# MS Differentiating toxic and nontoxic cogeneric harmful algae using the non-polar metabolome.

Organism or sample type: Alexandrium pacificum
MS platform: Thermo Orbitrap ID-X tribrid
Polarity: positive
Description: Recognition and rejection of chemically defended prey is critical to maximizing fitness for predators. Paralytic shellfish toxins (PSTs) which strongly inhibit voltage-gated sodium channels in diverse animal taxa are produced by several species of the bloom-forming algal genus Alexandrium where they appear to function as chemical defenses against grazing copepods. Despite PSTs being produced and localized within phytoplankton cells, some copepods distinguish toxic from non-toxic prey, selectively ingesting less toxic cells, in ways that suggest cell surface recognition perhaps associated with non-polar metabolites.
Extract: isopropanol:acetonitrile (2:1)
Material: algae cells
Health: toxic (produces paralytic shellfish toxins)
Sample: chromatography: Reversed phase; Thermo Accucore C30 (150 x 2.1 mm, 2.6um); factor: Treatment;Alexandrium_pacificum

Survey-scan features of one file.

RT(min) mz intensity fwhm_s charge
3.74 771.502 5.7e5 4 1
3.75 808.557 5.3e5 4 -
3.76 717.526 1.4e6 4 1
3.76 797.518 5.5e5 4 1
3.76 866.651 5.1e5 4 1
3.77 1044.668 2.1e6 5 1
3.77 838.619 7.9e5 4 1
3.77 937.586 7.0e5 3 1
3.78 1243.909 1.3e6 2 1
3.78 655.505 6.2e5 2 -
3.79 932.631 4.5e6 4 1
3.79 611.467 2.7e6 3 1
3.79 636.520 8.2e5 4 1
3.79 712.572 7.6e5 3 1
3.79 842.651 7.6e5 3 -
3.79 838.559 7.2e5 4 -
3.79 1075.638 5.8e5 2 -
3.79 627.460 5.6e5 3 -
3.79 649.423 5.5e5 2 -
3.80 593.457 1.2e6 3 1
3.81 1433.045 1.5e6 2 -
3.81 640.494 9.1e5 4 1
3.82 881.610 3.4e6 4 1
3.82 670.508 1.0e6 5 1
3.82 687.534 1.1e6 6 1
3.83 1609.185 1.4e6 5 -
3.83 808.098 8.7e5 4 -
3.83 784.558 7.2e5 7 -
3.83 200.276 5.8e5 6 -
3.83 200.277 5.5e5 5 -
3.84 1623.185 2.8e6 4 1
3.84 794.203 1.7e6 4 -
3.84 807.083 1.6e6 6 -
3.84 795.191 9.0e5 4 -
3.85 738.528 4.0e6 6 1
3.85 173.449 1.9e6 7 -
3.85 1622.181 1.7e6 6 -
3.85 1501.172 1.4e6 3 -
3.85 549.488 1.2e6 6 -
3.85 721.501 7.3e5 6 -
3.85 788.305 5.8e5 6 -
3.86 602.478 2.8e6 4 1
3.86 1610.188 1.6e6 4 1
3.86 1850.894 5.7e5 7 -
3.87 744.599 2.3e6 4 -
3.87 764.544 2.3e6 4 -
3.87 173.448 2.1e6 6 -
3.87 805.618 1.2e6 6 -
3.87 722.504 6.0e5 3 -
3.89 1481.069 2.4e6 3 1
3.89 396.420 1.7e6 3 -
3.89 681.472 5.3e5 3 -
3.90 661.483 4.1e6 4 1
3.90 726.530 2.1e6 4 1
3.90 333.242 1.7e6 4 -
3.90 643.472 1.6e6 4 1
3.90 928.635 7.3e5 4 1
3.90 385.274 5.5e5 3 -
3.91 768.578 2.7e6 4 1
3.91 1343.939 2.1e6 3 1
3.91 782.593 1.3e6 4 1
3.91 858.645 8.4e5 4 1
3.92 690.509 4.4e6 4 1
3.92 705.520 1.3e6 4 1
3.92 726.588 1.0e6 4 1
3.92 699.439 9.8e5 3 1
3.92 852.677 8.2e5 4 1
3.93 768.562 2.0e6 5 1
3.93 588.499 1.8e6 4 1
3.93 644.546 1.2e6 4 1
3.93 570.488 6.4e5 4 -
3.94 728.604 1.5e6 7 1
3.94 765.539 1.3e6 4 1
3.95 816.635 1.0e6 3 1
3.95 764.544 7.5e5 6 -
3.95 624.499 5.3e5 4 -
3.95 672.578 5.1e5 4 1
3.96 982.646 2.5e6 4 1
3.96 383.331 7.0e5 4 1
3.97 488.431 4.5e6 4 1
3.97 558.509 2.4e6 3 1
3.97 644.492 2.3e6 4 1
3.97 493.386 2.1e6 4 1
3.97 839.528 1.6e6 4 1
3.97 798.646 8.7e5 4 1
3.97 572.525 6.5e5 3 1
3.97 661.519 5.6e5 4 1
3.98 774.549 5.3e5 4 1
3.99 752.567 3.7e6 5 1
3.99 895.844 2.1e6 4 1
3.99 483.500 6.3e5 4 1
4.00 794.578 1.9e6 4 1
4.00 469.484 1.6e6 4 1
4.00 447.429 1.5e6 5 1
4.00 936.991 1.4e6 3 1
4.01 470.504 3.6e6 5 1
4.01 498.536 1.4e6 5 1
4.01 882.615 9.7e5 5 1
4.01 816.727 8.4e5 6 -
4.01 860.588 6.5e5 4 1
